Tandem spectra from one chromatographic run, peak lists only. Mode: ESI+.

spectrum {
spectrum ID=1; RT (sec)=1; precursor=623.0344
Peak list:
289.944 ... 4
331.955 ... 8
351.960 ... 5
353.955 ... 4
393.970 ... 16
413.975 ... 7
415.972 ... 10
455.986 ... 12
457.981 ... 5
475.994 ... 16
477.988 ... 33
540.005 ... 84
541.007 ... 9
558.018 ... 23
623.032 ... 100
}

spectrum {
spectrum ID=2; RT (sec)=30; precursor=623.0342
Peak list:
289.940 ... 5
291.938 ... 4
331.953 ... 7
351.960 ... 8
393.968 ... 16
413.977 ... 9
415.973 ... 9
455.988 ... 15
457.984 ... 6
475.995 ... 16
477.989 ... 32
478.990 ... 4
540.006 ... 88
541.007 ... 13
558.016 ... 27
623.031 ... 100
}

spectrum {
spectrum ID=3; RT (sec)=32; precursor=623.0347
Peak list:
269.936 ... 4
289.944 ... 5
331.953 ... 7
351.959 ... 5
353.955 ... 5
373.964 ... 4
393.969 ... 18
413.976 ... 12
415.972 ... 12
455.988 ... 16
457.988 ... 5
475.992 ... 19
477.990 ... 32
478.989 ... 5
540.005 ... 95
541.009 ... 9
558.015 ... 25
623.032 ... 100
}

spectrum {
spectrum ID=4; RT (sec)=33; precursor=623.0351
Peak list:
289.944 ... 4
331.952 ... 5
351.956 ... 4
353.959 ... 4
373.963 ... 4
393.971 ... 12
411.982 ... 3
413.973 ... 9
415.971 ... 12
455.987 ... 14
457.982 ... 4
475.994 ... 13
477.990 ... 30
540.006 ... 84
541.008 ... 10
558.014 ... 24
623.032 ... 100
}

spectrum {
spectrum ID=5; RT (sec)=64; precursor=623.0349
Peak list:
269.937 ... 4
289.946 ... 5
331.951 ... 10
351.962 ... 4
393.969 ... 19
413.977 ... 12
415.972 ... 18
455.985 ... 18
457.982 ... 6
475.996 ... 21
477.989 ... 35
478.979 ... 5
540.005 ... 97
541.007 ... 14
558.016 ... 37
559.018 ... 5
623.033 ... 100
}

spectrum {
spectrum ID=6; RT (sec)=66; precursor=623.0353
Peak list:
125.991 ... 4
289.944 ... 5
331.951 ... 7
351.958 ... 7
353.955 ... 5
373.964 ... 6
393.971 ... 16
395.965 ... 4
413.978 ... 8
415.972 ... 9
455.985 ... 19
457.980 ... 6
475.995 ... 19
477.988 ... 38
478.979 ... 4
540.005 ... 100
541.008 ... 10
558.017 ... 36
559.014 ... 4
623.032 ... 95
}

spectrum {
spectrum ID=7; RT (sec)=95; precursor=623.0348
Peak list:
290.923 ... 4
331.953 ... 11
351.960 ... 4
393.970 ... 13
413.977 ... 8
415.972 ... 13
455.986 ... 13
475.993 ... 16
477.988 ... 28
540.005 ... 90
541.007 ... 14
558.016 ... 23
623.032 ... 100
}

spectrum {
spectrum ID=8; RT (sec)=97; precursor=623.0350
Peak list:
289.943 ... 5
290.925 ... 4
329.962 ... 4
331.952 ... 7
353.958 ... 4
391.979 ... 4
393.967 ... 17
413.977 ... 9
415.971 ... 11
455.988 ... 12
457.987 ... 5
475.995 ... 17
477.989 ... 33
540.005 ... 82
541.007 ... 10
558.016 ... 25
559.018 ... 5
623.031 ... 100
}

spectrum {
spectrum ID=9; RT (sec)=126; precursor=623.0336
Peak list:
331.954 ... 12
333.944 ... 4
351.957 ... 7
353.950 ... 4
373.963 ... 4
393.968 ... 21
413.979 ... 11
415.971 ... 12
455.986 ... 16
457.984 ... 5
475.992 ... 18
477.990 ... 32
478.992 ... 5
540.006 ... 91
541.010 ... 11
558.017 ... 31
559.019 ... 4
623.030 ... 100
}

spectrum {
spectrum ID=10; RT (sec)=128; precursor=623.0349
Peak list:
331.955 ... 6
351.962 ... 4
353.955 ... 4
393.968 ... 14
413.975 ... 7
415.973 ... 10
455.988 ... 13
457.985 ... 6
475.992 ... 18
477.989 ... 29
478.988 ... 5
540.005 ... 91
541.007 ... 8
558.016 ... 24
559.023 ... 4
623.030 ... 100
}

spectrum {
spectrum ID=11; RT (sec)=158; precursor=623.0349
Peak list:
289.943 ... 6
331.951 ... 5
393.969 ... 18
413.978 ... 9
415.973 ... 14
455.987 ... 17
475.989 ... 15
477.989 ... 30
540.005 ... 77
541.008 ... 11
558.015 ... 24
623.032 ... 100
}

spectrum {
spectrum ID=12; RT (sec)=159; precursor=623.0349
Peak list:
289.940 ... 6
291.942 ... 4
309.950 ... 4
331.956 ... 7
351.957 ... 8
393.971 ... 17
413.978 ... 11
415.972 ... 10
455.988 ... 17
457.990 ... 4
475.993 ... 14
477.989 ... 35
540.007 ... 82
541.007 ... 8
558.017 ... 28
559.015 ... 4
623.032 ... 100
}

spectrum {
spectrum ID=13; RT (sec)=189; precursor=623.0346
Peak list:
125.990 ... 4
289.942 ... 3
331.955 ... 7
351.961 ... 6
373.963 ... 4
393.971 ... 17
413.976 ... 11
415.972 ... 10
455.988 ... 18
457.983 ... 6
475.992 ... 14
477.987 ... 27
540.005 ... 82
541.010 ... 10
558.016 ... 21
623.032 ... 100
}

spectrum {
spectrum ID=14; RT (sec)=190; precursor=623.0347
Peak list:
269.938 ... 4
331.952 ... 6
351.961 ... 5
393.970 ... 18
413.977 ... 7
415.973 ... 12
455.988 ... 17
457.983 ... 6
475.993 ... 19
477.987 ... 33
540.006 ... 88
541.008 ... 10
558.015 ... 29
623.031 ... 100
}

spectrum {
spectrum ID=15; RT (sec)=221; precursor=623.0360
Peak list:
287.946 ... 4
289.942 ... 4
331.953 ... 9
333.951 ... 4
351.957 ... 5
393.967 ... 17
413.973 ... 6
415.972 ... 11
455.988 ... 16
457.981 ... 6
475.993 ... 18
477.990 ... 32
478.989 ... 4
540.006 ... 81
541.011 ... 12
558.016 ... 20
623.031 ... 100
}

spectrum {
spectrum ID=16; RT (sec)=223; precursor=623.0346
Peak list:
289.940 ... 5
331.955 ... 5
351.958 ... 4
353.950 ... 5
393.972 ... 18
413.977 ... 9
415.973 ... 12
455.987 ... 12
475.998 ... 19
477.988 ... 26
478.987 ... 4
540.006 ... 92
541.008 ... 11
558.016 ... 24
623.032 ... 100
}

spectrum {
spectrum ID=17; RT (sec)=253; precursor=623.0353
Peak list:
269.998 ... 4
289.943 ... 4
290.930 ... 6
331.953 ... 10
333.948 ... 5
351.957 ... 8
393.972 ... 19
413.976 ... 11
415.972 ... 9
455.989 ... 22
457.982 ... 5
475.992 ... 15
477.988 ... 35
540.006 ... 87
541.005 ... 10
558.014 ... 23
623.032 ... 100
}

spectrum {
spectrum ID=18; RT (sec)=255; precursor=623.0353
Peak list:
125.990 ... 4
289.945 ... 4
331.951 ... 7
351.959 ... 5
353.956 ... 6
393.969 ... 15
395.965 ... 5
413.978 ... 8
415.972 ... 9
455.988 ... 13
457.987 ... 4
475.996 ... 14
477.990 ... 33
540.006 ... 90
541.003 ... 9
558.019 ... 27
623.032 ... 100
}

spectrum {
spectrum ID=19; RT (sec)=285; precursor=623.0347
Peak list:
125.989 ... 4
331.953 ... 10
333.950 ... 4
351.958 ... 5
393.971 ... 12
395.967 ... 4
413.977 ... 8
415.971 ... 8
455.986 ... 18
457.983 ... 4
475.992 ... 15
477.988 ... 31
540.007 ... 86
541.005 ... 10
558.014 ... 27
623.031 ... 100
}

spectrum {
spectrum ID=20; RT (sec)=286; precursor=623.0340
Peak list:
331.954 ... 10
351.962 ... 5
353.953 ... 6
393.969 ... 14
413.975 ... 11
415.978 ... 12
455.987 ... 14
475.993 ... 16
477.988 ... 38
540.006 ... 88
541.009 ... 9
558.017 ... 27
623.032 ... 100
}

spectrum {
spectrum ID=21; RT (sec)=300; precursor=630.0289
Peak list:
89.058 ... 46
102.065 ... 18
124.080 ... 38
133.084 ... 100
144.075 ... 29
146.091 ... 14
155.097 ... 19
159.100 ... 9
166.088 ... 32
168.109 ... 25
175.094 ... 11
177.111 ... 42
178.115 ... 8
188.103 ... 19
190.118 ... 17
199.125 ... 14
210.116 ... 21
219.120 ... 8
221.137 ... 19
232.135 ... 12
254.144 ... 12
276.153 ... 13
}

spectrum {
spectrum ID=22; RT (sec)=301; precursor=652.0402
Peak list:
80.052 ... 8
87.044 ... 6
89.057 ... 24
102.067 ... 16
117.090 ... 9
124.081 ... 30
133.085 ... 100
144.077 ... 12
146.094 ... 16
155.097 ... 10
166.087 ... 11
175.093 ... 10
177.110 ... 48
190.120 ... 9
210.116 ... 24
221.134 ... 16
232.130 ... 14
254.141 ... 8
265.144 ... 9
305.165 ... 8
415.252 ... 7
544.790 ... 8
}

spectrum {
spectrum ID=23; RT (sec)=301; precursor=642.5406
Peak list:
80.053 ... 79
87.045 ... 24
89.060 ... 88
119.073 ... 16
124.078 ... 42
131.071 ... 25
133.086 ... 100
144.075 ... 22
155.098 ... 45
166.087 ... 35
177.111 ... 85
185.895 ... 16
199.051 ... 17
201.110 ... 16
221.138 ... 16
245.165 ... 18
299.809 ... 22
309.192 ... 24
353.233 ... 16
428.231 ... 20
481.253 ... 19
602.012 ... 17
}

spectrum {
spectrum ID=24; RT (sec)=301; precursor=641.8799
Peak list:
73.028 ... 15
80.054 ... 23
89.059 ... 45
102.067 ... 25
117.087 ... 29
124.080 ... 87
133.085 ... 100
146.095 ... 50
155.098 ... 23
177.109 ... 60
178.111 ... 17
190.119 ... 16
199.092 ... 19
210.114 ... 17
254.141 ... 20
257.143 ... 17
325.682 ... 14
389.201 ... 18
437.239 ... 20
569.314 ... 15
601.332 ... 17
602.016 ... 21
}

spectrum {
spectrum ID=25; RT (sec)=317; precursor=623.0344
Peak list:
247.930 ... 4
287.950 ... 3
289.946 ... 4
329.957 ... 4
331.953 ... 7
351.957 ... 7
353.955 ... 5
393.972 ... 17
413.977 ... 13
415.972 ... 9
455.988 ... 15
457.980 ... 6
475.993 ... 14
477.988 ... 27
540.007 ... 81
541.012 ... 8
558.019 ... 25
623.032 ... 100
}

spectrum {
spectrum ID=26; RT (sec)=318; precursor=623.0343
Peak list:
287.948 ... 4
331.953 ... 7
393.969 ... 18
413.977 ... 9
415.972 ... 12
455.984 ... 16
475.994 ... 20
477.988 ... 38
540.006 ... 83
541.009 ... 12
558.020 ... 26
623.032 ... 100
}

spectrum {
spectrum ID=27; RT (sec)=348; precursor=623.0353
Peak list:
289.945 ... 5
290.925 ... 4
331.952 ... 7
351.961 ... 7
393.970 ... 17
413.969 ... 7
415.973 ... 12
455.989 ... 15
457.982 ... 7
475.998 ... 18
477.990 ... 40
478.990 ... 6
540.006 ... 90
541.007 ... 12
558.018 ... 32
623.031 ... 100
}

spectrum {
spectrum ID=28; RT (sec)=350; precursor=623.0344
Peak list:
287.949 ... 5
289.939 ... 3
290.930 ... 4
311.946 ... 4
331.952 ... 9
351.960 ... 5
353.956 ... 5
393.971 ... 14
413.977 ... 8
415.974 ... 10
455.986 ... 18
457.984 ... 5
475.991 ... 17
477.989 ... 30
478.987 ... 4
540.007 ... 86
541.009 ... 12
558.014 ... 28
623.032 ... 100
}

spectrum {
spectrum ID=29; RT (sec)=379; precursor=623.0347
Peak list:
331.952 ... 9
351.959 ... 6
353.956 ... 5
393.972 ... 14
413.977 ... 12
415.972 ... 12
455.987 ... 17
457.981 ... 5
475.994 ... 12
477.989 ... 31
540.007 ... 97
541.011 ... 13
558.017 ... 30
623.032 ... 100
}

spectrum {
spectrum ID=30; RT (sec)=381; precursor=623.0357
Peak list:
290.930 ... 4
331.954 ... 7
351.957 ... 8
393.971 ... 20
413.975 ... 10
415.972 ... 11
455.985 ... 16
457.983 ... 7
475.992 ... 16
477.990 ... 32
478.987 ... 7
495.997 ... 4
540.006 ... 100
541.007 ... 10
558.017 ... 31
623.031 ... 100
}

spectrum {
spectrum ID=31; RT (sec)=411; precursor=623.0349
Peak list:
269.935 ... 3
287.947 ... 3
289.941 ... 4
290.925 ... 5
331.953 ... 8
351.959 ... 6
393.971 ... 16
395.966 ... 4
413.978 ... 14
415.970 ... 10
455.986 ... 15
457.980 ... 5
475.994 ... 21
477.992 ... 29
478.985 ... 4
540.006 ... 81
541.005 ... 9
558.016 ... 22
559.021 ... 4
623.031 ... 100
}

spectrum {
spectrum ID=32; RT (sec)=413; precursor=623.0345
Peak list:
289.940 ... 7
331.952 ... 11
333.954 ... 4
351.960 ... 10
353.953 ... 5
373.966 ... 5
393.971 ... 18
413.980 ... 9
415.970 ... 17
455.986 ... 16
457.982 ... 7
475.993 ... 26
477.991 ... 35
540.006 ... 86
541.009 ... 13
558.017 ... 33
559.018 ... 6
560.017 ... 4
623.030 ... 100
}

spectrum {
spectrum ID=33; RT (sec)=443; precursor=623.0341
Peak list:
289.943 ... 5
331.951 ... 9
349.968 ... 4
351.959 ... 9
353.952 ... 5
393.973 ... 12
413.977 ... 12
415.972 ... 14
455.984 ... 16
456.988 ... 4
457.976 ... 7
475.992 ... 24
477.989 ... 36
478.989 ... 5
540.007 ... 100
541.010 ... 14
558.016 ... 29
559.020 ... 8
623.031 ... 88
}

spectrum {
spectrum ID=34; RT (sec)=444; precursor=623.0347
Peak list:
289.941 ... 4
290.927 ... 5
331.952 ... 12
351.957 ... 7
393.969 ... 20
413.974 ... 10
415.975 ... 13
455.985 ... 14
475.995 ... 19
476.994 ... 6
477.989 ... 38
540.006 ... 93
541.013 ... 9
558.014 ... 33
623.031 ... 100
}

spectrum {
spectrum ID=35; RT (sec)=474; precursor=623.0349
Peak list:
331.953 ... 10
351.959 ... 6
352.944 ... 5
393.971 ... 21
413.976 ... 10
415.971 ... 14
455.985 ... 15
475.992 ... 19
477.989 ... 30
540.005 ... 100
541.008 ... 8
558.017 ... 30
623.031 ... 97
}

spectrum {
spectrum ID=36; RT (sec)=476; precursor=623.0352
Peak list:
289.941 ... 5
311.945 ... 4
329.965 ... 4
331.955 ... 13
351.963 ... 6
393.969 ... 15
395.967 ... 5
411.974 ... 5
413.977 ... 12
415.973 ... 7
455.986 ... 12
457.980 ... 5
475.994 ... 19
477.989 ... 36
478.992 ... 6
540.005 ... 85
541.009 ... 15
558.018 ... 22
623.032 ... 100
}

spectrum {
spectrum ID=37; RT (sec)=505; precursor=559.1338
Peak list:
288.006 ... 3
301.058 ... 2
357.064 ... 3
559.133 ... 100
}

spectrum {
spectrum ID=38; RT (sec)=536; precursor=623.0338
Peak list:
290.924 ... 4
292.922 ... 5
331.951 ... 8
333.947 ... 4
351.959 ... 6
393.969 ... 12
395.969 ... 5
413.980 ... 11
415.971 ... 7
455.986 ... 17
457.978 ... 4
475.992 ... 19
477.991 ... 29
478.985 ... 4
494.003 ... 4
540.005 ... 91
541.002 ... 9
558.017 ... 22
623.033 ... 100
}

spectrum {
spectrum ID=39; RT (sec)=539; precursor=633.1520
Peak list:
279.116 ... 3
355.067 ... 4
357.067 ... 3
359.061 ... 3
633.150 ... 100
}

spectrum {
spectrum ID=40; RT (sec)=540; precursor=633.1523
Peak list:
177.089 ... 1
224.062 ... 1
226.957 ... 1
283.058 ... 1
286.990 ... 1
287.016 ... 1
299.053 ... 1
300.068 ... 1
321.128 ... 1
355.069 ... 2
356.064 ... 1
357.077 ... 1
358.069 ... 1
361.029 ... 1
633.150 ... 100
}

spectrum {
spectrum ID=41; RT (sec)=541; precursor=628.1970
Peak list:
223.061 ... 49
224.066 ... 10
225.043 ... 20
267.001 ... 10
268.000 ... 7
281.053 ... 17
285.014 ... 16
286.015 ... 9
287.003 ... 17
295.155 ... 8
297.082 ... 7
298.077 ... 7
299.061 ... 38
300.065 ... 11
355.070 ... 100
356.067 ... 37
357.072 ... 20
359.023 ... 10
360.028 ... 10
371.103 ... 20
429.092 ... 15
446.119 ... 7
}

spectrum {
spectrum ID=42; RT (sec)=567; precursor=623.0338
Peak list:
289.943 ... 6
331.954 ... 9
333.949 ... 5
393.972 ... 19
411.989 ... 4
413.977 ... 9
415.969 ... 12
455.986 ... 14
457.983 ... 5
475.992 ... 20
477.989 ... 34
478.986 ... 6
540.007 ... 90
541.004 ... 11
558.017 ... 35
559.013 ... 4
623.032 ... 100
}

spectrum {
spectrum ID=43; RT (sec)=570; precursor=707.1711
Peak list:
64.976 ... 1
223.064 ... 3
226.062 ... 1
281.050 ... 1
299.064 ... 1
300.073 ... 1
343.762 ... 1
355.069 ... 3
356.071 ... 3
357.065 ... 3
358.065 ... 1
360.024 ... 2
361.029 ... 2
372.095 ... 1
373.100 ... 2
707.168 ... 100
}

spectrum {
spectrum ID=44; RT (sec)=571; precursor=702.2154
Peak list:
73.047 ... 14
223.062 ... 41
266.996 ... 17
281.050 ... 12
285.004 ... 18
297.082 ... 11
299.060 ... 35
300.068 ... 10
341.018 ... 21
355.070 ... 100
356.073 ... 39
357.062 ... 8
359.029 ... 53
360.022 ... 10
371.099 ... 30
372.105 ... 17
415.050 ... 8
429.090 ... 31
430.090 ... 11
431.080 ... 12
445.119 ... 13
446.122 ... 12
}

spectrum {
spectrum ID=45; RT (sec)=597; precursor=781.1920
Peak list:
73.047 ... 5
281.051 ... 4
282.053 ... 4
298.092 ... 6
299.061 ... 7
301.064 ... 5
343.015 ... 4
355.067 ... 10
356.069 ... 12
357.060 ... 5
358.065 ... 4
359.023 ... 4
360.029 ... 6
371.096 ... 10
373.095 ... 10
400.725 ... 3
414.355 ... 4
430.091 ... 4
431.084 ... 3
611.315 ... 3
679.439 ... 4
781.188 ... 100
}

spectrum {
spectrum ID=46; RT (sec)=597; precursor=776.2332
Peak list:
223.062 ... 19
266.997 ... 11
281.048 ... 13
297.080 ... 12
298.086 ... 18
299.061 ... 47
300.059 ... 16
341.018 ... 22
355.070 ... 100
356.072 ... 38
357.068 ... 23
359.029 ... 14
361.026 ... 15
367.168 ... 13
371.100 ... 61
372.100 ... 17
373.097 ... 13
429.090 ... 40
430.088 ... 22
431.087 ... 14
445.127 ... 12
446.117 ... 17
}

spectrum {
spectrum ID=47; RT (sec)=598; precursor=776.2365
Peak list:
80.946 ... 8
149.044 ... 11
207.028 ... 8
223.062 ... 36
281.050 ... 16
285.010 ... 13
297.082 ... 15
298.081 ... 8
299.063 ... 27
355.069 ... 100
356.068 ... 33
357.068 ... 17
359.027 ... 23
360.028 ... 8
371.100 ... 47
372.103 ... 26
373.095 ... 17
374.095 ... 10
429.088 ... 40
430.092 ... 14
431.084 ... 11
445.120 ... 22
}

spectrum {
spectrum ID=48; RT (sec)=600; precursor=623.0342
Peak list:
291.935 ... 4
331.954 ... 8
351.957 ... 6
393.971 ... 16
413.978 ... 12
415.971 ... 10
455.987 ... 11
475.994 ... 12
477.989 ... 33
540.005 ... 86
541.008 ... 10
558.014 ... 25
559.016 ... 4
623.031 ... 100
}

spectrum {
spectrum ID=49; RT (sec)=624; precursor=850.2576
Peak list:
223.065 ... 22
281.053 ... 11
285.012 ... 9
297.081 ... 23
299.062 ... 32
301.058 ... 6
341.024 ... 15
355.068 ... 100
356.073 ... 38
357.067 ... 22
359.029 ... 27
360.028 ... 10
361.024 ... 7
371.102 ... 80
372.104 ... 35
373.093 ... 30
374.106 ... 10
429.088 ... 30
430.093 ... 17
445.118 ... 37
446.126 ... 10
504.104 ... 7
}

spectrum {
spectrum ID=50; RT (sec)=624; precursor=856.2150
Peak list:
223.062 ... 5
224.063 ... 8
225.057 ... 8
297.079 ... 6
299.059 ... 9
300.062 ... 7
355.070 ... 34
356.070 ... 38
357.068 ... 29
359.027 ... 9
371.104 ... 18
372.100 ... 15
373.097 ... 28
374.102 ... 12
429.082 ... 6
430.094 ... 5
431.086 ... 18
432.095 ... 5
445.116 ... 7
446.131 ... 6
447.118 ... 9
856.206 ... 100
}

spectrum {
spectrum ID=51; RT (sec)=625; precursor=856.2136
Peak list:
223.064 ... 21
225.053 ... 7
282.053 ... 8
297.080 ... 8
299.064 ... 8
341.016 ... 10
355.070 ... 44
356.071 ... 30
357.068 ... 38
358.067 ... 12
359.026 ... 10
360.024 ... 10
361.029 ... 9
371.101 ... 18
372.098 ... 13
373.094 ... 16
374.098 ... 10
429.093 ... 11
430.090 ... 13
431.086 ... 20
432.083 ... 9
856.208 ... 100
}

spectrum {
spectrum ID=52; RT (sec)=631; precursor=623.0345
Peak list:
125.993 ... 6
331.953 ... 11
351.965 ... 7
393.970 ... 16
413.978 ... 12
415.969 ... 9
455.991 ... 10
457.991 ... 6
475.994 ... 21
477.989 ... 33
478.992 ... 7
540.005 ... 98
541.012 ... 15
558.016 ... 22
559.024 ... 7
623.033 ... 100
}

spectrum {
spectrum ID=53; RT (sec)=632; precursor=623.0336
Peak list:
289.940 ... 6
290.927 ... 4
331.956 ... 10
351.955 ... 5
353.953 ... 4
393.973 ... 19
395.968 ... 5
415.973 ... 12
455.984 ... 12
475.993 ... 18
477.993 ... 26
478.986 ... 4
540.005 ... 83
540.999 ... 8
558.018 ... 31
559.019 ... 6
623.031 ... 100
}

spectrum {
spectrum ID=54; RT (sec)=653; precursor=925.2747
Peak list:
223.064 ... 13
225.046 ... 9
281.048 ... 10
285.004 ... 11
297.084 ... 13
299.061 ... 22
341.018 ... 11
355.069 ... 100
356.072 ... 28
357.071 ... 16
359.031 ... 19
360.038 ... 9
371.101 ... 81
372.100 ... 22
373.081 ... 13
373.113 ... 21
429.088 ... 46
430.084 ... 13
431.092 ... 14
432.104 ... 11
445.124 ... 32
446.121 ... 7
}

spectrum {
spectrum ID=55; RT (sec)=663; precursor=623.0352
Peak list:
90.973 ... 7
175.031 ... 7
216.917 ... 7
317.196 ... 8
359.032 ... 8
371.972 ... 11
379.147 ... 7
391.203 ... 7
393.978 ... 23
413.972 ... 13
415.973 ... 13
455.983 ... 12
475.991 ... 15
477.983 ... 23
539.896 ... 8
540.004 ... 88
541.011 ... 17
558.024 ... 8
595.604 ... 8
623.032 ... 100
}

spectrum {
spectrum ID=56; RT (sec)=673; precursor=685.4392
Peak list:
685.436 ... 100
}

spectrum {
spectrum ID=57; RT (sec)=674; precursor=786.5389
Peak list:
122.096 ... 40
124.085 ... 100
125.090 ... 18
197.078 ... 5
216.922 ... 9
226.947 ... 9
304.959 ... 7
495.268 ... 6
551.334 ... 36
552.339 ... 10
607.392 ... 42
608.410 ... 9
609.396 ... 8
663.458 ... 30
664.453 ... 17
783.205 ... 11
}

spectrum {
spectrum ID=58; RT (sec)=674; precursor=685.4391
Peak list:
685.436 ... 100
}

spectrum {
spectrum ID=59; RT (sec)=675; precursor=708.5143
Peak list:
158.965 ... 3
226.952 ... 6
265.966 ... 3
315.190 ... 3
439.200 ... 4
495.267 ... 67
496.276 ... 17
551.328 ... 100
552.331 ... 31
553.339 ... 6
555.919 ... 3
607.326 ... 3
607.391 ... 94
608.393 ... 42
609.412 ... 6
663.455 ... 64
664.458 ... 34
665.465 ... 10
}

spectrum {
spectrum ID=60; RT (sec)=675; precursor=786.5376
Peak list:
122.095 ... 21
122.118 ... 6
123.042 ... 6
123.094 ... 7
124.085 ... 100
125.086 ... 13
158.962 ... 5
197.078 ... 5
226.949 ... 6
329.162 ... 6
351.156 ... 6
403.184 ... 6
495.265 ... 16
551.330 ... 29
552.336 ... 14
607.389 ... 56
608.398 ... 14
609.408 ... 7
663.452 ... 63
664.458 ... 24
665.464 ... 10
783.188 ... 6
}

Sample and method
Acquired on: maXis
Study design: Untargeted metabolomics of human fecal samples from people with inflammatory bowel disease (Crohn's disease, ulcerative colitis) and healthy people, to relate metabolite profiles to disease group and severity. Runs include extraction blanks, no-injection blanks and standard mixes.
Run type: blank
Dataset: IBD Severity Part 2 Human Samples
